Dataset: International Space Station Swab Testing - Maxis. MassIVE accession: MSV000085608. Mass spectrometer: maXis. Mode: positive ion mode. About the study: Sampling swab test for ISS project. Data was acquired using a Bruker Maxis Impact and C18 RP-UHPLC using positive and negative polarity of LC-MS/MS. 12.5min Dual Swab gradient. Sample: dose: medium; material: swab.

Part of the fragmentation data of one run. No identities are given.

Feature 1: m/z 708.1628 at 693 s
706.155 <840>;
706.490 <1000>

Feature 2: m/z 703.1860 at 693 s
117.092 <437>;
186.124 <336>;
313.202 <278>;
351.227 <313>;
371.244 <319>;
380.249 <681>;
380.750 <320>;
389.254 <735>;
409.270 <981>;
409.772 <412>;
438.290 <987>;
438.793 <518>;
447.295 <998>;
467.312 <1000>;
467.814 <662>;
496.332 <659>;
496.835 <521>;
505.338 <611>;
525.355 <753>;
525.858 <460>;
554.376 <427>;
554.875 <326>;
563.382 <440>;
583.396 <272>;
612.416 <295>;
621.424 <677>;
679.466 <798>;
680.472 <343>

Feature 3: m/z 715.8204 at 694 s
81.033 <30>;
117.091 <36>;
379.243 <28>;
380.247 <73>;
389.255 <36>;
408.759 <25>;
409.273 <54>;
409.772 <24>;
438.294 <44>;
447.301 <67>;
466.812 <27>;
467.313 <51>;
495.338 <44>;
496.335 <55>;
497.346 <30>;
503.324 <31>;
505.332 <28>;
524.336 <35>;
553.375 <41>;
554.881 <31>;
583.408 <26>;
621.424 <37>;
679.463 <28>;
687.471 <30>;
700.147 <51>;
700.504 <37>;
700.814 <51>;
715.819 <1000>

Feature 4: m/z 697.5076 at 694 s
117.092 <558>;
175.134 <373>;
313.200 <280>;
331.210 <254>;
342.223 <269>;
351.229 <407>;
371.243 <245>;
380.248 <749>;
380.748 <288>;
389.253 <605>;
409.270 <983>;
409.770 <424>;
438.290 <1000>;
438.794 <516>;
447.297 <660>;
467.312 <896>;
467.811 <446>;
496.333 <682>;
496.835 <478>;
505.335 <354>;
525.356 <688>;
525.857 <386>;
554.376 <280>;
554.876 <217>;
563.384 <283>;
583.396 <197>;
621.423 <195>;
679.462 <222>

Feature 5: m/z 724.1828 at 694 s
447.294 <35>;
467.311 <33>;
496.330 <34>;
503.317 <32>;
685.437 <31>;
706.153 <1000>;
706.490 <886>;
706.823 <509>;
707.157 <144>;
707.490 <64>;
721.159 <38>

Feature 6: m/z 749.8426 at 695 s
216.923 <59>;
229.113 <48>;
337.112 <48>;
409.261 <52>;
467.312 <65>;
706.155 <761>;
706.491 <827>;
706.825 <542>;
707.156 <177>;
707.491 <104>;
707.832 <76>;
724.830 <290>;
725.162 <146>;
725.499 <275>;
725.834 <447>;
726.170 <232>;
726.506 <193>;
726.831 <52>;
749.841 <1000>

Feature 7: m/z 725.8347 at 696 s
409.268 <16>;
438.288 <21>;
706.154 <433>;
706.488 <493>;
706.823 <280>;
707.159 <129>;
707.494 <40>;
724.251 <18>;
725.836 <1000>

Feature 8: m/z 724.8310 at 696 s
117.091 <31>;
380.246 <30>;
409.270 <35>;
438.291 <38>;
496.330 <42>;
706.154 <885>;
706.489 <1000>;
706.824 <492>;
707.158 <217>;
707.490 <51>;
724.831 <885>

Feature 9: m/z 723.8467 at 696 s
117.092 <37>;
371.239 <34>;
380.250 <38>;
389.253 <45>;
409.270 <78>;
409.767 <36>;
438.292 <55>;
447.301 <59>;
466.306 <57>;
467.312 <103>;
495.330 <33>;
496.329 <75>;
505.344 <38>;
525.358 <56>;
525.855 <38>;
554.379 <44>;
554.879 <34>;
563.382 <53>;
621.433 <33>;
679.469 <45>;
685.443 <33>;
706.154 <1000>;
706.490 <808>;
706.822 <387>;
707.158 <131>;
707.492 <73>;
721.163 <33>

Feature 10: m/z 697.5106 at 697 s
117.092 <360>;
157.103 <255>;
175.133 <293>;
186.124 <301>;
313.202 <226>;
351.226 <317>;
380.248 <532>;
380.749 <280>;
389.253 <439>;
409.269 <573>;
409.772 <292>;
438.292 <1000>;
438.792 <411>;
447.296 <442>;
466.307 <196>;
467.312 <686>;
467.813 <439>;
496.333 <747>;
496.835 <262>;
505.338 <320>;
525.353 <511>;
525.857 <378>;
554.376 <416>;
554.875 <240>;
563.380 <265>;
583.395 <196>;
583.892 <197>;
679.469 <229>

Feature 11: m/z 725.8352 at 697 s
380.245 <10>;
389.253 <10>;
409.271 <12>;
438.295 <15>;
447.292 <11>;
467.313 <13>;
496.333 <12>;
525.355 <13>;
563.380 <10>;
679.468 <10>;
706.156 <272>;
706.487 <266>;
706.823 <132>;
707.155 <72>;
707.499 <25>;
724.256 <9>;
725.836 <1000>

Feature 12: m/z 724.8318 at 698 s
117.090 <45>;
380.247 <56>;
389.254 <33>;
409.270 <52>;
438.290 <53>;
447.293 <44>;
467.314 <59>;
467.814 <39>;
496.328 <36>;
525.348 <44>;
525.850 <36>;
554.377 <34>;
563.382 <31>;
612.420 <28>;
621.425 <27>;
679.463 <38>;
706.153 <821>;
706.489 <862>;
706.823 <430>;
707.156 <165>;
707.489 <67>;
724.830 <1000>

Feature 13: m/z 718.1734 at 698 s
117.092 <105>;
157.124 <64>;
175.135 <67>;
186.124 <58>;
233.175 <70>;
337.102 <60>;
380.248 <117>;
380.752 <70>;
389.255 <83>;
409.272 <120>;
438.295 <129>;
445.274 <62>;
447.293 <77>;
466.299 <89>;
467.307 <130>;
467.816 <101>;
495.327 <60>;
496.335 <116>;
496.835 <90>;
505.339 <83>;
525.363 <60>;
525.857 <83>;
583.406 <77>;
621.421 <79>;
715.484 <696>;
715.822 <1000>;
716.154 <792>;
716.493 <283>

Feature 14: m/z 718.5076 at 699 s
117.092 <84>;
175.132 <75>;
233.175 <91>;
371.244 <75>;
380.246 <208>;
389.254 <168>;
409.271 <236>;
437.281 <84>;
438.289 <281>;
447.296 <171>;
467.312 <322>;
467.813 <83>;
495.326 <135>;
496.336 <341>;
496.833 <148>;
505.338 <99>;
525.351 <145>;
554.376 <120>;
554.879 <84>;
563.387 <75>;
583.398 <97>;
679.462 <91>;
700.489 <74>;
715.487 <1000>;
715.818 <958>;
716.155 <830>;
716.493 <405>;
716.822 <92>

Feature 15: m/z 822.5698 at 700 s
158.964 <26>;
467.326 <35>;
496.827 <43>;
505.341 <33>;
525.359 <26>;
612.402 <26>;
641.445 <45>;
679.465 <29>;
706.002 <25>;
706.156 <176>;
706.491 <121>;
706.818 <49>;
707.143 <32>;
725.505 <33>;
725.845 <72>;
726.176 <27>;
726.514 <43>;
802.893 <78>;
803.222 <107>;
803.556 <96>;
803.896 <33>;
804.223 <40>;
804.567 <26>;
822.571 <1000>

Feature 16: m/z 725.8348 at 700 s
117.091 <6>;
186.124 <6>;
313.197 <7>;
351.225 <5>;
380.250 <9>;
389.253 <9>;
409.266 <14>;
438.289 <10>;
447.296 <8>;
467.311 <13>;
467.814 <6>;
496.333 <9>;
496.837 <5>;
505.341 <7>;
525.353 <9>;
554.372 <9>;
554.877 <7>;
563.379 <6>;
621.421 <6>;
679.464 <5>;
706.152 <72>;
706.488 <73>;
706.823 <49>;
707.155 <25>;
707.486 <8>;
724.251 <6>;
725.835 <1000>

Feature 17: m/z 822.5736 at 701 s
175.133 <23>;
216.923 <34>;
226.950 <37>;
380.181 <24>;
409.262 <50>;
438.294 <52>;
496.342 <30>;
525.353 <31>;
525.861 <26>;
554.370 <43>;
706.150 <33>;
706.485 <103>;
706.817 <61>;
725.507 <66>;
725.834 <49>;
726.168 <26>;
802.893 <60>;
803.222 <68>;
803.556 <42>;
803.900 <51>;
804.226 <35>;
822.569 <1000>

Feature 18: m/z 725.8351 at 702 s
117.091 <8>;
380.247 <8>;
389.254 <7>;
409.268 <11>;
438.288 <12>;
438.789 <6>;
447.295 <12>;
467.311 <16>;
467.810 <7>;
496.335 <9>;
496.834 <6>;
505.335 <6>;
525.353 <8>;
525.854 <5>;
563.377 <6>;
679.465 <7>;
706.154 <31>;
706.489 <34>;
706.821 <23>;
707.157 <9>;
725.835 <1000>

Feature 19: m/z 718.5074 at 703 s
117.093 <267>;
175.133 <310>;
186.123 <236>;
351.226 <227>;
380.246 <391>;
380.746 <207>;
389.254 <428>;
409.268 <725>;
409.769 <424>;
438.289 <1000>;
438.793 <303>;
447.300 <343>;
467.311 <559>;
467.813 <261>;
495.323 <211>;
496.329 <545>;
496.833 <297>;
505.337 <290>;
525.356 <544>;
525.861 <192>;
554.378 <238>;
563.380 <298>;
583.396 <280>;
679.463 <266>;
715.492 <434>;
715.820 <504>;
716.156 <373>;
716.493 <195>

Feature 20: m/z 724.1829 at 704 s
117.091 <390>;
186.125 <300>;
351.224 <283>;
380.249 <469>;
389.252 <568>;
409.267 <1000>;
409.770 <249>;
438.290 <726>;
438.791 <484>;
447.297 <548>;
467.311 <847>;
467.812 <411>;
496.331 <850>;
496.832 <357>;
505.336 <531>;
525.352 <618>;
525.851 <255>;
554.374 <444>;
554.871 <244>;
563.381 <463>;
583.393 <250>;
583.897 <258>;
612.415 <250>;
621.426 <415>;
679.462 <557>;
706.153 <829>;
706.487 <677>

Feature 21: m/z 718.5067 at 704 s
117.091 <298>;
175.133 <364>;
313.200 <247>;
351.229 <310>;
380.247 <499>;
389.251 <384>;
409.268 <701>;
409.769 <372>;
438.288 <1000>;
438.791 <270>;
447.291 <457>;
467.312 <911>;
467.813 <479>;
496.330 <631>;
496.833 <300>;
505.336 <299>;
525.357 <540>;
525.856 <258>;
554.374 <328>;
563.383 <215>;
583.394 <330>;
583.897 <221>;
612.421 <202>;
621.422 <276>;
679.466 <253>;
715.485 <389>;
715.820 <527>;
716.155 <444>

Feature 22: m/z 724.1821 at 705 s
117.091 <285>;
175.134 <356>;
186.124 <306>;
380.247 <504>;
380.749 <269>;
389.252 <601>;
409.269 <717>;
409.772 <277>;
438.289 <1000>;
438.792 <367>;
447.293 <882>;
467.309 <847>;
467.811 <484>;
496.331 <794>;
496.832 <329>;
505.336 <569>;
525.353 <704>;
525.856 <290>;
554.373 <443>;
554.875 <270>;
563.378 <455>;
583.398 <347>;
621.421 <463>;
679.463 <745>;
680.464 <261>;
706.152 <670>;
706.483 <446>

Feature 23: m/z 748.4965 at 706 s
725.499 <756>;
725.834 <1000>;
726.168 <633>;
726.502 <329>;
726.834 <115>;
727.172 <31>;
744.845 <78>;
745.176 <83>;
745.518 <44>

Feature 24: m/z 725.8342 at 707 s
380.246 <6>;
389.252 <6>;
409.266 <10>;
438.289 <12>;
447.294 <8>;
467.309 <9>;
496.333 <11>;
496.833 <6>;
505.339 <6>;
525.353 <8>;
554.374 <5>;
621.422 <5>;
679.464 <6>;
706.150 <7>;
706.486 <8>;
725.834 <1000>

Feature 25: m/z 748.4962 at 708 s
725.500 <800>;
725.834 <1000>;
726.167 <636>;
726.504 <337>;
726.839 <119>;
727.173 <52>;
744.847 <106>;
745.180 <91>;
745.513 <85>

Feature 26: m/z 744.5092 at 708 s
725.498 <864>;
725.835 <1000>;
726.169 <639>;
726.500 <230>;
726.837 <81>;
744.509 <409>

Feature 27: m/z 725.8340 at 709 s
380.246 <6>;
389.251 <6>;
409.268 <9>;
438.288 <11>;
447.296 <8>;
467.311 <10>;
496.331 <9>;
496.833 <5>;
505.337 <6>;
525.352 <8>;
554.373 <5>;
621.423 <6>;
679.466 <7>;
725.835 <1000>

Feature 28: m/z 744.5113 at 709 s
725.499 <936>;
725.834 <1000>;
726.167 <636>;
726.501 <217>;
726.838 <75>;
744.510 <404>

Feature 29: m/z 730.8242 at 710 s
158.964 <73>;
226.950 <35>;
313.196 <34>;
337.106 <36>;
706.150 <192>;
706.486 <294>;
706.821 <187>;
707.149 <120>;
707.495 <44>;
707.828 <37>;
719.498 <48>;
720.167 <45>;
725.843 <33>;
726.168 <96>;
726.508 <113>;
726.833 <290>;
727.172 <1000>;
727.506 <376>;
727.842 <199>;
728.167 <63>;
730.823 <207>

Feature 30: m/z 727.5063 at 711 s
725.499 <793>;
725.834 <1000>
